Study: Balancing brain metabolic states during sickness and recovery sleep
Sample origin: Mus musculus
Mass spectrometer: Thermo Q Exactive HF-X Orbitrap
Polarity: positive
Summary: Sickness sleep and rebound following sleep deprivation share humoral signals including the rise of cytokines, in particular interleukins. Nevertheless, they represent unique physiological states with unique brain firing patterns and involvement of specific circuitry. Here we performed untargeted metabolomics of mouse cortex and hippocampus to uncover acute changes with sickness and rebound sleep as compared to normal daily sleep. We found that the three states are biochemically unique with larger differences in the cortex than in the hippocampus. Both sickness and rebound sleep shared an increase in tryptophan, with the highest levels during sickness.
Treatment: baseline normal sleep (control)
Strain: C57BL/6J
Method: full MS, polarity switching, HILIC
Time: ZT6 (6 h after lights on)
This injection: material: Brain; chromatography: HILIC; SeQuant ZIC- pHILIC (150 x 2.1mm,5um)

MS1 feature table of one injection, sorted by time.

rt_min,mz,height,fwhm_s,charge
1.74,344.327,9.2e5,16,-
1.74,136.112,5.8e5,11,-
1.74,383.315,5.7e5,12,-
1.74,360.060,5.6e5,10,-
1.74,442.211,3.8e5,4,-
1.76,256.131,2.5e6,6,-
1.76,158.096,2.3e6,7,-
1.76,232.191,9.3e5,7,-
1.76,198.149,6.4e5,7,-
1.76,127.112,5.4e5,40,-
1.76,610.183,2.5e5,16,-
1.78,185.128,2.2e6,6,-
1.78,300.201,1.7e6,3,-
1.78,206.175,1.5e6,10,-
1.78,230.248,1.4e6,7,-
1.78,346.222,1.2e6,4,-
1.78,496.339,8.8e5,7,-
1.78,207.124,8.1e5,11,-
1.78,283.175,7.1e5,4,-
1.78,108.081,6.6e5,8,-
1.78,130.123,5.5e5,4,-
1.78,107.049,4.9e5,8,-
1.78,489.398,4.9e5,12,-
1.78,167.107,4.6e5,9,-
1.78,249.185,4.3e5,11,-
1.78,153.127,2.8e5,25,-
1.78,332.287,2.5e5,26,-
1.80,166.097,2.2e6,6,-
1.80,256.175,2.1e6,4,-
1.80,240.232,1.6e6,6,-
1.80,116.107,1.5e6,7,-
1.80,144.081,1.4e6,6,-
1.80,301.285,1.3e6,4,-
1.80,238.120,1.2e6,4,-
1.80,219.122,9.5e5,3,-
1.80,313.175,6.9e5,6,-
1.80,385.342,6.5e5,4,-
1.80,156.081,6.2e5,6,-
1.80,139.112,5.0e5,18,-
1.80,141.091,4.8e5,12,-
1.80,382.199,4.1e5,12,-
1.80,158.117,3.8e5,8,-
1.80,276.195,3.8e5,10,-
1.80,285.309,3.8e5,8,-
1.80,137.096,3.5e5,13,-
1.80,155.070,3.4e5,17,-
1.80,183.101,3.4e5,19,-
1.80,285.278,3.4e5,17,-
1.80,85.065,2.7e5,12,-
1.82,310.177,2.6e6,3,-
1.82,172.097,2.3e6,3,-
1.82,453.343,2.2e6,4,-
1.82,158.081,1.8e6,6,-
1.82,340.259,1.7e6,4,-
1.82,98.096,1.6e6,7,-
1.82,147.065,1.6e6,4,-
1.82,343.295,1.4e6,4,-
1.82,165.113,1.1e6,9,-
1.82,299.148,9.8e5,4,-
1.82,151.096,9.7e5,4,-
1.82,186.112,8.4e5,4,-
1.82,228.123,8.4e5,9,-
1.82,290.232,6.6e5,4,-
1.82,215.164,6.1e5,49,-
1.82,111.080,5.9e5,13,-
1.82,142.086,5.1e5,9,-
1.82,204.123,4.7e5,9,-
1.82,160.097,4.7e5,13,-
1.82,169.086,4.4e5,13,-
1.82,130.065,3.5e5,11,-
1.82,174.112,3.4e5,10,-
1.82,87.044,2.9e5,11,-
1.84,204.053,2.5e6,4,-
1.84,248.222,1.6e6,6,-
1.84,139.050,9.9e5,10,-
1.84,130.086,6.0e5,11,-
1.84,106.086,4.5e5,18,-
1.84,210.076,4.1e5,4,-
1.84,211.097,3.8e5,3,-
1.84,95.060,3.8e5,10,-
1.84,126.055,3.6e5,31,-
1.85,212.120,1.0e6,9,-
1.85,112.087,9.3e5,6,-
1.85,113.071,3.9e5,11,-
1.85,126.091,3.5e5,6,-
1.85,110.060,2.4e5,16,-
1.87,194.117,2.5e6,10,-
1.87,212.101,1.4e6,12,-
1.87,212.090,1.2e6,13,-
1.87,130.050,1.0e6,11,-
1.87,212.071,8.7e5,12,-
1.87,212.103,8.3e5,7,-
1.87,387.357,7.0e5,13,-
1.87,116.071,5.9e5,11,-
1.87,147.080,5.7e5,11,-
1.87,168.069,5.5e5,19,-
1.87,193.095,5.3e5,7,-
1.87,120.065,4.0e5,13,-
1.87,222.112,3.4e5,16,-
1.87,429.088,3.1e5,59,-
1.87,134.045,2.9e5,37,-
1.87,263.081,1.9e5,12,-
1.87,89.827,1.8e5,20,-
1.89,462.378,6.2e5,12,-
1.89,198.953,6.0e5,9,-
1.89,213.092,4.7e5,13,-
1.89,212.111,2.5e5,8,-
1.89,220.182,2.2e5,49,-
1.91,125.036,1.3e6,10,-
1.91,315.158,1.0e6,13,-
1.91,284.331,8.4e5,8,-
1.91,125.107,3.9e5,13,-
1.91,410.040,3.4e5,9,-
1.91,216.066,2.6e5,10,-
1.91,114.055,2.4e5,10,-
1.91,331.002,2.3e5,22,-
1.91,521.215,2.3e5,5,-
1.91,538.162,2.3e5,57,-
1.91,637.305,2.1e5,18,-
1.91,254.948,2.1e5,7,-
1.93,86.060,1.8e6,18,-
1.93,105.074,1.5e6,19,1
1.93,101.071,1.1e6,21,-
1.93,213.095,8.5e5,13,-
1.93,123.055,5.3e5,20,-
1.93,244.118,4.4e5,11,-
1.93,217.998,2.7e5,8,-
1.93,251.047,2.4e5,46,-
1.93,330.170,2.0e5,30,-
1.93,481.318,1.9e5,19,-
1.93,121.028,1.9e5,39,-
1.95,122.081,2.4e6,19,-
1.95,196.080,8.0e5,10,-
1.95,308.091,3.1e5,10,-
1.95,181.031,2.2e5,8,-
1.95,113.096,2.0e5,5,-
1.95,463.382,1.5e5,11,-
1.95,229.143,1.4e5,16,-
1.97,212.069,9.9e5,10,-
1.97,212.087,6.1e5,9,-
1.97,280.162,3.1e5,51,-
1.97,177.091,1.5e5,10,-
1.97,121.086,1.5e5,9,-
1.97,131.118,1.4e5,11,-
1.97,142.123,1.4e5,12,-
1.99,390.321,2.4e5,24,-
1.99,446.119,2.3e5,46,-
1.99,265.252,2.0e5,24,-
1.99,299.258,1.8e5,33,-
1.99,236.166,1.3e5,11,-
2.00,423.182,2.1e6,22,1
2.00,184.170,1.7e6,25,-
2.00,250.051,1.6e6,31,-
2.00,464.143,2.8e5,36,-
2.00,586.320,2.4e5,11,-
2.00,102.128,2.3e5,26,-
2.00,204.123,2.1e5,21,-
2.00,171.149,2.0e5,25,-
2.00,555.385,1.7e5,4,-
2.00,654.331,1.6e5,13,-
2.02,445.164,5.2e5,22,-
2.02,285.338,2.2e5,13,-
2.02,405.172,1.9e5,25,-
2.02,140.011,1.9e5,26,-
2.02,204.977,1.8e5,8,-
2.02,308.132,1.8e5,10,-
2.02,250.988,1.8e5,39,-
2.02,296.258,1.7e5,22,-
2.02,223.064,1.6e5,10,-
2.02,440.211,1.5e5,15,-
2.02,152.083,1.2e5,10,-
2.04,135.101,2.8e6,16,-
2.04,284.269,3.0e5,19,-
2.04,205.086,2.5e5,15,-
2.04,415.194,2.5e5,4,-
2.04,209.154,2.4e5,20,-
2.04,743.639,2.1e5,10,-
2.04,468.344,2.1e5,10,-
2.04,166.144,2.1e5,18,-
2.04,178.615,1.8e5,15,-
2.04,740.609,1.7e5,7,-
2.04,201.148,1.7e5,61,-
2.04,79.495,1.4e5,10,-
2.06,284.287,1.9e6,10,1
2.06,284.331,9.8e5,6,-
2.06,125.011,5.3e5,17,-
2.06,185.173,2.7e5,22,-
2.06,485.271,2.5e5,19,-
2.06,282.906,1.9e5,12,-
2.06,354.269,1.8e5,10,-
2.06,121.101,1.5e5,52,-
2.06,92.058,1.4e5,11,-
2.06,178.617,1.3e5,9,-
2.06,194.164,1.3e5,15,-
2.06,263.237,1.2e5,17,-
2.08,536.211,2.2e5,21,-
2.08,761.588,2.1e5,21,-
2.08,530.257,2.1e5,11,-
2.08,235.169,2.0e5,21,-
2.08,191.143,1.7e5,17,-
